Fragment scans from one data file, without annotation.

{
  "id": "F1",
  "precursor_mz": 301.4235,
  "mz": [199.1244, 258.1367, 197.1078, 227.1182, 213.1382, 240.1253, 186.1152, 255.1860, 257.1996, 201.1349, 208.1701],
  "y": [100, 24, 22, 19, 19, 18, 17, 16, 6, 5, 3]
}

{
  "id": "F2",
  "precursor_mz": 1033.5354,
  "mz": [993.7085, 943.5615, 1031.5233],
  "y": [100, 40, 24]
}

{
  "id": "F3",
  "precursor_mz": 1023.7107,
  "mz": [337.1809, 651.3684, 337.3377, 635.3914],
  "y": [100, 33, 4, 3]
}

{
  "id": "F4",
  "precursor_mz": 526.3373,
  "mz": [338.1847, 337.3374, 339.1851, 387.2641, 284.2984, 324.1167, 327.1254, 293.1872, 414.1132],
  "y": [100, 24, 19, 12, 10, 4, 3, 3, 3]
}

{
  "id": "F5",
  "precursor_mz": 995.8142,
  "mz": [498.3848, 520.3619, 480.3675, 498.5749, 498.6762],
  "y": [100, 28, 6, 4, 3]
}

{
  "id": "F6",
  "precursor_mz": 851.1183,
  "mz": [840.0454, 574.9546, 595.9764, 607.0485, 443.9204, 543.0652, 839.0378],
  "y": [100, 58, 56, 20, 19, 18, 11]
}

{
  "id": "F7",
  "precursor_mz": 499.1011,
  "mz": [480.3749, 236.1567, 144.1040, 162.1131, 236.2821, 95.0860, 433.2927, 393.3034, 480.5623, 480.6590, 81.0702],
  "y": [100, 60, 15, 5, 5, 4, 4, 4, 4, 3, 3]
}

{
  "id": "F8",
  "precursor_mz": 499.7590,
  "mz": [480.3749, 236.1567, 144.1040, 162.1131, 236.2821, 95.0860, 433.2927, 393.3034, 480.5623, 480.6590, 81.0702],
  "y": [100, 60, 15, 5, 5, 4, 4, 4, 4, 3, 3]
}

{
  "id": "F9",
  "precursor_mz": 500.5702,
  "mz": [498.3871, 480.3749, 236.1567, 144.1040, 498.5799, 498.6774, 498.4321, 162.1131, 236.2821, 95.0860, 433.2927, 393.3034, 480.5623, 480.6590, 498.4923, 81.0702],
  "y": [100, 80, 48, 12, 8, 7, 5, 4, 4, 4, 3, 3, 3, 3, 3, 2]
}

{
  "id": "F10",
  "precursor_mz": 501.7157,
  "mz": [498.3871, 480.3749, 236.1567, 144.1040, 498.5799, 498.6774, 498.4321, 162.1131, 236.2821, 95.0860, 433.2927, 393.3034, 480.5623, 480.6590, 498.4923, 81.0702],
  "y": [100, 80, 48, 12, 8, 7, 5, 4, 4, 4, 3, 3, 3, 3, 3, 2]
}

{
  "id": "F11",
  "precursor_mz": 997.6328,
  "mz": [995.7556, 520.3619, 480.3675, 498.5749, 498.6762, 996.0359],
  "y": [100, 22, 4, 3, 3, 2]
}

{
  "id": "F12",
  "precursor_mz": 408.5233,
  "mz": [391.2470, 379.3306, 344.3302, 332.3298],
  "y": [100, 5, 3, 2]
}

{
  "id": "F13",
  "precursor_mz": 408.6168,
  "mz": [391.2470, 379.3306, 332.3298],
  "y": [100, 5, 2]
}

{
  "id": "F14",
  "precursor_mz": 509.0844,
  "mz": [322.0239, 248.9946, 339.0267, 184.1703, 261.9998, 453.0576, 394.0432, 264.9907, 303.0054, 206.9831, 381.0356, 291.0055, 275.0075, 391.0239, 423.0454],
  "y": [100, 43, 27, 21, 16, 9, 9, 7, 7, 6, 6, 6, 4, 3, 2]
}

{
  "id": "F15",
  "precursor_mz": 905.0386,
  "mz": [905.0385, 840.0454, 595.9764, 642.9577, 658.9513, 510.9152, 839.0378],
  "y": [100, 89, 50, 37, 20, 13, 10]
}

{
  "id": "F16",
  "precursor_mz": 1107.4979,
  "mz": [565.2415, 1073.5084],
  "y": [100, 3]
}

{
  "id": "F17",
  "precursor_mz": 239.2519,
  "mz": [206.0856, 221.1084, 167.0633, 195.0926, 219.0918, 169.0768, 209.1065],
  "y": [100, 25, 10, 10, 10, 8, 6]
}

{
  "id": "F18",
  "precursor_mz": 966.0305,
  "mz": [957.5478, 949.6214, 933.6260, 593.4165, 955.6060, 783.5446, 846.6069, 939.6125, 373.2081, 835.5514, 369.3113, 947.6041, 320.1615, 355.1946, 477.3074, 935.5618, 113.0619],
  "y": [100, 32, 16, 15, 10, 8, 6, 5, 5, 5, 5, 5, 4, 3, 3, 3, 2]
}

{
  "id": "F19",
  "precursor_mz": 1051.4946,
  "mz": [991.6735, 993.7083, 1051.4923, 983.7481, 952.5616],
  "y": [100, 84, 16, 3, 2]
}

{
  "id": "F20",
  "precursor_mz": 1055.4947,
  "mz": [991.6735, 993.7083, 1051.4923, 952.5616],
  "y": [100, 84, 16, 2]
}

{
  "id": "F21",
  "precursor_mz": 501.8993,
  "mz": [498.3844, 480.3727, 236.1546, 436.3739, 433.2934, 498.5792, 498.6772, 498.4313, 236.2820],
  "y": [100, 46, 41, 7, 6, 6, 5, 3, 2]
}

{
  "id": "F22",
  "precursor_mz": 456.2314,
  "mz": [113.0351, 376.0119, 166.9558, 283.9990, 288.9905, 271.9987, 236.9811, 261.9960, 286.0126, 297.0064, 325.0120, 308.0060, 343.0168],
  "y": [100, 32, 30, 29, 19, 13, 11, 10, 9, 9, 7, 6, 3]
}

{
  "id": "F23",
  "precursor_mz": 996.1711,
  "mz": [499.3827, 520.3613, 498.5748, 498.6765, 480.3674, 996.1708],
  "y": [100, 82, 8, 6, 5, 2]
}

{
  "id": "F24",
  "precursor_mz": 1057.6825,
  "mz": [562.3494, 1057.6794, 433.2918],
  "y": [100, 86, 28]
}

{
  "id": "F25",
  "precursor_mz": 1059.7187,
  "mz": [562.3494, 1059.7167, 1057.6794, 433.2918],
  "y": [100, 98, 86, 28]
}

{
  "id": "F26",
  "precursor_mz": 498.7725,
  "mz": [480.3727, 236.1546, 436.3739, 433.2934, 236.2820, 95.0860, 162.1132, 480.5622, 337.2741, 480.6615],
  "y": [100, 89, 15, 13, 4, 4, 3, 3, 3, 2]
}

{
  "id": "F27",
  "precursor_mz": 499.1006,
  "mz": [480.3727, 236.1546, 436.3739, 433.2934, 236.2820, 95.0860, 162.1132, 480.5622, 337.2741, 480.6615],
  "y": [100, 89, 15, 13, 4, 4, 3, 3, 3, 2]
}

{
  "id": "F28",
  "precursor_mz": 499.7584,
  "mz": [480.3727, 236.1546, 436.3739, 433.2934, 236.2820, 95.0860, 162.1132, 480.5622, 337.2741, 480.6615],
  "y": [100, 89, 15, 13, 4, 4, 3, 3, 3, 2]
}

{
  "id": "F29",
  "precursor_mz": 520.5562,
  "mz": [433.2934, 95.0860, 109.1014, 123.1169, 417.2984, 512.2645, 67.0545, 355.2236],
  "y": [100, 33, 28, 14, 13, 13, 8, 2]
}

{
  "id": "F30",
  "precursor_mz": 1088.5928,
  "mz": [1046.5884, 1084.5377, 1047.5461, 1077.5066, 587.2356],
  "y": [100, 9, 8, 7, 3]
}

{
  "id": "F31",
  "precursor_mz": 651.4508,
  "mz": [617.4664],
  "y": [100]
}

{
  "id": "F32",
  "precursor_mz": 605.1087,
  "mz": [422.9997, 472.9905, 589.0476, 591.0516, 404.9912, 605.1078],
  "y": [100, 52, 47, 38, 25, 8]
}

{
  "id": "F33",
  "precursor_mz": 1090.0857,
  "mz": [156.1414, 554.7323, 554.8392, 368.3530, 628.4627, 439.4263, 541.3352, 554.5782, 678.4709],
  "y": [100, 28, 15, 14, 9, 7, 4, 4, 4]
}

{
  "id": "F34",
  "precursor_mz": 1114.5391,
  "mz": [1046.5884, 1047.5461, 1088.5963, 1103.5669, 587.2356, 1114.5328],
  "y": [100, 8, 4, 3, 3, 2]
}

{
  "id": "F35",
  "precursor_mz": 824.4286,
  "mz": [497.2867, 553.3012, 513.3106, 486.3791, 469.3332, 458.3486, 355.2242, 559.3247, 160.0769, 337.2737, 468.3656, 377.2669, 573.2552],
  "y": [100, 83, 73, 32, 24, 16, 14, 11, 10, 6, 6, 3, 2]
}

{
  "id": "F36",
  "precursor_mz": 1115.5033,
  "mz": [1046.5884, 1047.5461, 1103.5669],
  "y": [100, 8, 3]
}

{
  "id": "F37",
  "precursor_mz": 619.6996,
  "mz": [401.2211, 403.2169, 399.2129, 619.6985, 494.3494],
  "y": [100, 46, 15, 15, 3]
}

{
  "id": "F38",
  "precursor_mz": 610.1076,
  "mz": [379.0500, 366.0383, 404.9912],
  "y": [100, 42, 18]
}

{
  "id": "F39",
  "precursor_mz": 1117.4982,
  "mz": [1044.5443, 1013.6122, 978.5989, 997.6174, 944.4929, 861.5659, 981.6227],
  "y": [100, 57, 11, 5, 4, 2, 2]
}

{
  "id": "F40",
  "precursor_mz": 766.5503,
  "mz": [608.4097],
  "y": [100]
}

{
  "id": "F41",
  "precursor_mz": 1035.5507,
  "mz": [1007.6272, 732.5665, 863.6016, 1029.6027, 1035.5496, 887.6498],
  "y": [100, 49, 39, 21, 4, 2]
}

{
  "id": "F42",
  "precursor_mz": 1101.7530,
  "mz": [540.3900, 1079.7722, 562.3706],
  "y": [100, 66, 17]
}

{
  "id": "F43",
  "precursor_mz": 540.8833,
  "mz": [278.1649, 260.1515, 475.3044, 511.3840, 533.5696, 528.4121, 533.6751, 278.3044],
  "y": [100, 31, 27, 7, 7, 5, 4, 4]
}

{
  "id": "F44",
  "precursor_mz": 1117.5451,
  "mz": [1039.7762, 876.6923, 947.5493, 423.3314, 587.2344],
  "y": [100, 30, 17, 12, 10]
}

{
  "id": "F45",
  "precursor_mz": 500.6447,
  "mz": [236.1543, 482.3874, 483.2933, 435.3093, 162.1132, 438.3937, 236.2824, 482.5765, 419.3138, 395.3165],
  "y": [100, 92, 28, 15, 7, 7, 5, 3, 3, 3]
}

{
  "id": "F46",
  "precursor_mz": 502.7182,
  "mz": [500.4012, 236.1543, 482.3874, 483.2933, 435.3093, 500.5928, 162.1132, 438.3937, 500.6918, 236.2824, 500.4464],
  "y": [100, 63, 58, 18, 10, 5, 5, 4, 4, 3, 2]
}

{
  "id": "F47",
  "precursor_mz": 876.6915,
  "mz": [522.3759, 501.3969, 832.6640, 423.3314],
  "y": [100, 75, 13, 5]
}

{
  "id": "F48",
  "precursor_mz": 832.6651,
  "mz": [832.6640, 335.2794],
  "y": [100, 58]
}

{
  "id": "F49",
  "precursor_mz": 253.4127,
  "mz": [220.1014, 211.0903, 169.0781, 193.0786, 167.0629, 223.0874, 182.0854, 238.1108],
  "y": [100, 61, 49, 31, 17, 14, 5, 3]
}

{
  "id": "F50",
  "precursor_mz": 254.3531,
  "mz": [220.1014, 211.0903, 169.0781, 193.0786, 167.0629, 223.0874, 182.0854, 238.1108],
  "y": [100, 61, 49, 31, 17, 14, 5, 3]
}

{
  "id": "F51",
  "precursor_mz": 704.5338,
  "mz": [608.4097],
  "y": [100]
}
